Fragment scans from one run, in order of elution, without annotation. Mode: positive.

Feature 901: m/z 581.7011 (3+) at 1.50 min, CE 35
picco 160.468: 0.10
picco 173.455: 0.25
picco 173.464: 1.00
picco 177.111: 0.28
picco 189.204: 0.11
picco 199.124: 0.12
picco 205.608: 0.13
picco 212.721: 0.13
picco 221.138: 0.24
picco 245.074: 0.12
picco 281.294: 0.21
picco 282.279: 0.15
picco 294.275: 0.12
picco 430.176: 0.14
picco 481.143: 0.14
picco 505.708: 0.13
picco 537.533: 0.21
picco 657.378: 0.15
picco 1676.128: 0.14

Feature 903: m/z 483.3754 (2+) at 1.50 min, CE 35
picco 133.085: 1.00
picco 147.340: 0.31
picco 147.349: 0.48
picco 147.358: 0.53
picco 147.368: 0.42
picco 147.376: 0.27
picco 147.387: 0.28
picco 173.459: 0.59
picco 177.111: 0.73
picco 184.446: 0.24
picco 187.932: 0.24
picco 188.846: 0.27
picco 190.658: 0.27
picco 200.329: 0.25
picco 254.457: 0.29
picco 283.174: 0.36
picco 284.178: 0.34
picco 340.207: 0.28
picco 344.623: 0.28
picco 352.713: 0.31
picco 406.026: 0.28
picco 486.639: 0.29

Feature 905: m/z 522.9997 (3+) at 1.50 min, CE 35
picco 133.085: 1.00
picco 148.932: 0.19
picco 151.214: 0.22
picco 173.460: 0.71
picco 177.111: 0.94
picco 197.886: 0.30
picco 198.500: 0.21
picco 199.615: 0.23
picco 221.137: 0.58
picco 230.449: 0.24
picco 248.550: 0.25
picco 317.530: 0.27
picco 577.699: 0.26
picco 796.234: 0.33
picco 905.887: 0.28
picco 952.599: 0.26
picco 1132.103: 0.30

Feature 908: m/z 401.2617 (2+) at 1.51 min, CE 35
picco 87.206: 0.06
picco 89.059: 0.21
picco 92.082: 0.05
picco 127.887: 0.07
picco 133.085: 0.21
picco 140.101: 0.10
picco 141.685: 0.07
picco 169.285: 0.10
picco 173.461: 1.00
picco 200.254: 0.09
picco 203.695: 0.10
picco 237.316: 0.10
picco 655.775: 0.10

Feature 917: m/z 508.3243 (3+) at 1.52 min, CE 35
picco 133.085: 0.45
picco 133.807: 0.06
picco 136.842: 0.06
picco 159.690: 0.07
picco 173.460: 1.00
picco 177.111: 0.16
picco 199.124: 0.15
picco 199.953: 0.07
picco 204.508: 0.08
picco 206.737: 0.08
picco 234.339: 0.08
picco 245.118: 0.07
picco 307.060: 0.08
picco 364.234: 0.09
picco 434.615: 0.09
picco 491.429: 0.40
picco 721.850: 0.09
picco 745.125: 0.09
picco 872.532: 0.10

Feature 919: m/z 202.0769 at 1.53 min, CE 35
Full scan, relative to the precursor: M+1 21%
picco 52.092: 0.03
picco 54.871: 0.03
picco 57.207: 0.03
picco 59.509: 0.04
picco 61.538: 0.03
picco 73.649: 0.03
picco 77.524: 0.03
picco 82.995: 0.03
picco 88.490: 0.04
picco 125.431: 0.03
picco 131.394: 0.03
picco 143.595: 0.03
picco 168.822: 0.03
picco 173.458: 0.43
picco 173.467: 0.13
picco 202.077: 1.00

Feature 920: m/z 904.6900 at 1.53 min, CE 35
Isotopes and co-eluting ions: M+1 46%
picco 95.938: 0.53
picco 97.037: 0.48
picco 127.046: 0.70
picco 134.016: 0.64
picco 143.973: 0.80
picco 217.011: 0.84
picco 448.073: 0.90
picco 455.448: 0.87
picco 505.672: 0.95
picco 554.985: 0.88
picco 691.941: 0.96
picco 843.056: 1.00

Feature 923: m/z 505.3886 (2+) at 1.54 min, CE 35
picco 102.309: 0.06
picco 107.039: 0.08
picco 109.371: 0.07
picco 123.535: 0.07
picco 133.085: 0.34
picco 133.543: 0.11
picco 137.044: 0.10
picco 137.094: 0.10
picco 173.463: 1.00
picco 177.111: 0.17
picco 177.491: 0.12
picco 190.603: 0.11
picco 221.138: 0.16
picco 300.674: 0.12
picco 348.546: 0.12
picco 362.726: 0.15
picco 566.193: 0.12
picco 758.413: 0.15
picco 761.427: 0.13
picco 776.093: 0.11
picco 822.496: 0.12

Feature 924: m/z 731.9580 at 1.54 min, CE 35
picco 82.082: 0.12
picco 87.044: 0.34
picco 89.060: 1.00
picco 95.027: 0.13
picco 97.123: 0.12
picco 110.094: 0.12
picco 133.086: 0.65
picco 147.018: 0.12
picco 158.816: 0.14
picco 166.993: 0.12
picco 177.112: 0.19
picco 221.139: 0.17
picco 267.148: 0.14
picco 347.084: 0.13
picco 371.994: 0.13

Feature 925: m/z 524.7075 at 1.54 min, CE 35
picco 73.028: 0.43
picco 73.056: 0.27
picco 74.931: 0.29
picco 85.101: 0.40
picco 89.059: 1.00
picco 133.085: 0.75
picco 258.216: 0.30
picco 367.751: 0.34
picco 404.396: 0.30
picco 471.020: 0.30

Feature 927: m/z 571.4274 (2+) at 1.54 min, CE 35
picco 107.498: 0.07
picco 120.786: 0.09
picco 133.085: 0.74
picco 161.955: 0.10
picco 173.461: 1.00
picco 177.111: 0.28
picco 221.138: 0.14
picco 245.645: 0.13
picco 273.142: 0.13
picco 391.066: 0.11
picco 402.082: 0.12
picco 767.460: 0.14
picco 783.584: 0.12

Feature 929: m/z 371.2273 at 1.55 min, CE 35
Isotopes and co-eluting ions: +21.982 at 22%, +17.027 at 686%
picco 79.274: 0.50
picco 82.799: 0.45
picco 89.059: 1.00
picco 94.582: 0.48
picco 157.540: 0.56
picco 173.465: 0.92
picco 176.645: 0.51
picco 268.262: 0.70

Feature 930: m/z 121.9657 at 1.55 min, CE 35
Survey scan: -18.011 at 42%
picco 79.042: 0.99
picco 80.049: 0.95
picco 94.065: 1.00

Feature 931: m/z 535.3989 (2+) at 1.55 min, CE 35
picco 131.471: 0.31
picco 133.085: 1.00
picco 140.534: 0.33
picco 147.306: 0.42
picco 147.343: 0.52
picco 147.352: 0.52
picco 147.362: 0.52
picco 147.371: 0.41
picco 147.381: 0.32
picco 151.669: 0.33
picco 162.672: 0.29
picco 164.497: 0.33
picco 170.896: 0.31
picco 173.458: 0.58
picco 173.465: 0.45
picco 177.111: 0.53
picco 216.507: 0.37
picco 327.946: 0.41
picco 409.824: 0.38
picco 439.075: 0.43
picco 608.815: 0.41
picco 812.911: 0.49

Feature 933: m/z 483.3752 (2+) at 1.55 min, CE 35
picco 108.757: 0.08
picco 109.057: 0.08
picco 119.483: 0.08
picco 123.824: 0.09
picco 126.516: 0.08
picco 128.699: 0.09
picco 129.494: 0.08
picco 133.085: 0.44
picco 148.177: 0.10
picco 171.027: 0.09
picco 173.459: 1.00
picco 177.112: 0.21
picco 204.145: 0.11
picco 221.137: 0.14
picco 243.149: 0.14
picco 275.759: 0.12
picco 332.809: 0.12
picco 420.721: 0.13
picco 572.523: 0.13
picco 760.495: 0.15
picco 833.380: 0.14

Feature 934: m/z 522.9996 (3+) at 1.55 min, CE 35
picco 133.085: 0.49
picco 142.104: 0.09
picco 149.515: 0.12
picco 156.950: 0.11
picco 173.451: 0.16
picco 173.458: 1.00
picco 173.467: 0.32
picco 173.483: 0.09
picco 177.111: 0.38
picco 208.722: 0.10
picco 227.722: 0.10
picco 243.151: 0.14
picco 416.213: 0.10
picco 937.168: 0.13
picco 1338.291: 0.15

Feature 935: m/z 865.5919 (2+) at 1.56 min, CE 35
picco 155.491: 0.07
picco 173.460: 1.00
picco 183.634: 0.07
picco 225.554: 0.10
picco 546.734: 0.10
picco 1121.359: 0.13
picco 1234.809: 0.12
picco 1356.335: 0.13

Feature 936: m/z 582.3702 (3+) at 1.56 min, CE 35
picco 147.907: 0.08
picco 173.455: 0.30
picco 173.464: 1.00
picco 177.112: 0.13
picco 281.294: 0.12
picco 282.278: 0.27
picco 316.788: 0.10
picco 410.904: 0.12
picco 537.533: 0.43
picco 753.813: 0.10
picco 1004.321: 0.11
picco 1424.116: 0.11
picco 1504.482: 0.11

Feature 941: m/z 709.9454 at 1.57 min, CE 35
picco 87.044: 0.04
picco 89.060: 0.11
picco 133.086: 0.07
picco 327.080: 0.13
picco 328.083: 0.10
picco 383.143: 0.28
picco 384.147: 0.31
picco 439.206: 0.28
picco 440.209: 0.48
picco 441.212: 0.03
picco 495.269: 0.46
picco 496.272: 0.97
picco 497.275: 0.10
picco 551.331: 0.11
picco 552.335: 0.49
picco 553.337: 0.04
picco 607.395: 0.08
picco 608.398: 0.60
picco 609.401: 0.09
picco 663.458: 0.06
picco 664.460: 1.00
picco 665.464: 0.15

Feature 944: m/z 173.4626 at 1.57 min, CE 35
picco 62.737: 0.12
picco 93.177: 0.12
picco 139.157: 0.11
picco 146.298: 0.12
picco 173.462: 1.00

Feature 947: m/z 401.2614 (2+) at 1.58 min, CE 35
picco 89.059: 0.34
picco 97.216: 0.13
picco 110.680: 0.17
picco 113.819: 0.15
picco 120.409: 0.13
picco 133.085: 0.47
picco 137.820: 0.16
picco 157.660: 0.22
picco 164.532: 0.17
picco 167.112: 0.20
picco 173.455: 0.48
picco 173.464: 1.00
picco 177.111: 0.23
picco 199.752: 0.27
picco 218.163: 0.21
picco 249.913: 0.19
picco 321.330: 0.21
picco 542.482: 0.25
picco 574.097: 0.28
picco 683.844: 0.21
picco 708.340: 0.22
picco 779.377: 0.23

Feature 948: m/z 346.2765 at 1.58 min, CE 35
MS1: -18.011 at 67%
picco 75.026: 0.69
picco 93.036: 0.91
picco 117.072: 0.45
picco 138.093: 0.30
picco 140.005: 0.26
picco 212.219: 0.30
picco 228.232: 0.27
picco 304.229: 1.00

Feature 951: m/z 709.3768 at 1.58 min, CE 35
picco 327.079: 0.09
picco 328.083: 0.05
picco 383.143: 0.19
picco 384.147: 0.18
picco 439.206: 0.21
picco 440.209: 0.31
picco 495.269: 0.34
picco 496.272: 0.70
picco 551.331: 0.11
picco 552.335: 0.39
picco 607.394: 0.09
picco 608.397: 0.59
picco 663.457: 0.05
picco 664.461: 1.00

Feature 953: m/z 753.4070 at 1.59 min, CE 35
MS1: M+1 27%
picco 696.349: 0.20
picco 711.378: 0.08
picco 712.380: 1.00
picco 753.405: 0.10

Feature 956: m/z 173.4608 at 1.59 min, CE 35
picco 90.991: 1.00
picco 91.896: 0.89
picco 104.052: 0.98
picco 125.168: 0.85

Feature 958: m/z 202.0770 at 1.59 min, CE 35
picco 60.912: 0.03
picco 100.071: 0.04
picco 110.077: 0.03
picco 202.077: 1.00

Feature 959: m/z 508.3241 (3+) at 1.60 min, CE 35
picco 133.085: 0.31
picco 173.460: 1.00
picco 177.111: 0.17
picco 192.278: 0.06
picco 221.137: 0.17
picco 239.147: 0.07
picco 299.549: 0.07
picco 323.103: 0.06
picco 379.166: 0.15
picco 400.559: 0.06
picco 411.025: 0.07
picco 426.695: 0.07
picco 435.229: 0.14
picco 491.291: 0.17
picco 491.429: 0.29
picco 541.276: 0.07
picco 553.234: 0.06
picco 622.818: 0.07
picco 818.141: 0.07
picco 1072.029: 0.07
picco 1352.427: 0.08
picco 1438.913: 0.07

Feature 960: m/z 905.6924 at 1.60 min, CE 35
picco 112.021: 0.23
picco 118.906: 0.22
picco 126.038: 0.20
picco 134.914: 0.22
picco 138.923: 0.22
picco 138.955: 0.24
picco 140.147: 0.24
picco 147.166: 0.24
picco 171.186: 0.24
picco 197.830: 0.24
picco 239.094: 0.38
picco 285.011: 0.33
picco 299.060: 0.51
picco 302.948: 0.33
picco 355.068: 1.00
picco 359.028: 0.68
picco 405.831: 0.28
picco 429.088: 1.00
picco 694.535: 0.36
picco 905.694: 0.62

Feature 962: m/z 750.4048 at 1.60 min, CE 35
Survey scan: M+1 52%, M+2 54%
picco 487.181: 0.03
picco 693.348: 0.18
picco 709.379: 1.00
picco 734.374: 0.03
picco 750.405: 0.20

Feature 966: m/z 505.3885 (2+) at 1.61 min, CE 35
picco 133.085: 1.00
picco 147.337: 0.46
picco 147.348: 0.53
picco 147.358: 0.78
picco 147.367: 0.58
picco 171.137: 0.52
picco 173.463: 0.93
picco 177.111: 0.52
picco 191.190: 0.52
picco 203.693: 0.51
picco 221.137: 0.91
picco 256.075: 0.52
picco 274.202: 0.46
picco 287.666: 0.51
picco 346.058: 0.54
picco 404.164: 0.57
picco 404.196: 0.54
picco 423.184: 0.54
picco 490.737: 0.53
picco 490.990: 0.54
picco 509.217: 0.51
picco 623.483: 0.54

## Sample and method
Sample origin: Homo sapiens
Instrument: Obitrap ID-X Tribrid
Study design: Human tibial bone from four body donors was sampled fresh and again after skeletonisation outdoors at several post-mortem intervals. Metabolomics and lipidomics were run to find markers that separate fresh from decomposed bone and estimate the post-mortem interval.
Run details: method: HILIC, positive ESI, metabolomics; decomposition stage: Skeletonised; clinical group: deceased body donor; time: 790 days post-mortem; material: tibial bone
Study: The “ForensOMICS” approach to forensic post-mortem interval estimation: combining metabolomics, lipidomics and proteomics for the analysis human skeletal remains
